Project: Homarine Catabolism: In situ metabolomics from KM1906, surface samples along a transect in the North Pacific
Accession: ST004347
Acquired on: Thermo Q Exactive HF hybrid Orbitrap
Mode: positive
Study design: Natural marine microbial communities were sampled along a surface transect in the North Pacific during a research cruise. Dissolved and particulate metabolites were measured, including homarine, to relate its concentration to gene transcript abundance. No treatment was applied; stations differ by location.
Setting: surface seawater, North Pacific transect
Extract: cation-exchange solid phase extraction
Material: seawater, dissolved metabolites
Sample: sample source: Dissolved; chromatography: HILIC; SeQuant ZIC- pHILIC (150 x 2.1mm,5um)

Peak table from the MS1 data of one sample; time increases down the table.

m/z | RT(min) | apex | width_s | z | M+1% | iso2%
518.902 | 13.65 | 1.7e4 | 37 | - | - | -
399.891 | 13.67 | 5.9e4 | 95 | - | - | -
620.781 | 13.67 | 1.6e4 | 10 | - | - | -
390.964 | 13.68 | 2.8e4 | 72 | - | - | -
460.854 | 13.68 | 1.7e4 | 60 | - | - | -
502.881 | 13.70 | 1.9e4 | 47 | - | - | -
604.821 | 13.70 | 1.6e4 | 15 | - | - | -
440.906 | 13.76 | 2.0e4 | 95 | - | - | -
105.070 | 13.76 | 1.8e4 | 14 | - | - | -
522.872 | 13.76 | 1.6e4 | 62 | - | - | -
142.948 | 13.78 | 4.4e4 | 64 | - | - | -
111.081 | 13.78 | 1.7e4 | 71 | - | - | -
383.877 | 13.79 | 1.8e4 | 66 | - | - | -
321.914 | 13.81 | 2.5e4 | 37 | - | - | -
288.290 | 13.81 | 2.0e4 | 22 | - | - | -
227.300 | 13.81 | 1.9e4 | 51 | - | - | -
171.102 | 13.82 | 1.6e4 | 19 | - | - | -
95.019 | 13.84 | 1.5e4 | 41 | - | - | -
318.939 | 13.85 | 4.3e4 | 29 | - | - | -
360.180 | 13.85 | 1.7e4 | 58 | - | - | -
77.039 | 13.87 | 3.9e4 | 39 | - | - | -
188.128 | 13.87 | 2.2e4 | 58 | - | - | -
179.064 | 13.87 | 1.7e4 | 110 | - | - | -
151.097 | 13.87 | 1.6e4 | 29 | - | - | -
268.947 | 13.88 | 6.0e4 | 17 | - | - | -
392.960 | 13.88 | 3.4e4 | 57 | - | - | -
524.904 | 13.88 | 2.6e4 | 19 | - | - | -
393.958 | 13.88 | 2.1e4 | 42 | - | - | -
364.935 | 13.88 | 2.1e4 | 17 | - | - | -
262.939 | 13.88 | 2.0e4 | 13 | - | - | -
362.994 | 13.88 | 1.9e4 | 11 | - | - | -
202.144 | 13.88 | 1.7e4 | 22 | - | - | -
321.967 | 13.90 | 3.0e4 | 15 | - | - | -
602.881 | 13.90 | 2.9e4 | 16 | - | - | -
470.940 | 13.92 | 4.9e4 | 13 | - | - | -
456.883 | 13.92 | 2.9e4 | 51 | - | - | -
270.041 | 13.92 | 2.2e4 | 15 | - | - | -
387.939 | 13.92 | 1.7e4 | 15 | - | - | -
420.930 | 13.92 | 1.6e4 | 18 | - | - | -
139.075 | 13.92 | 1.5e4 | 23 | - | - | -
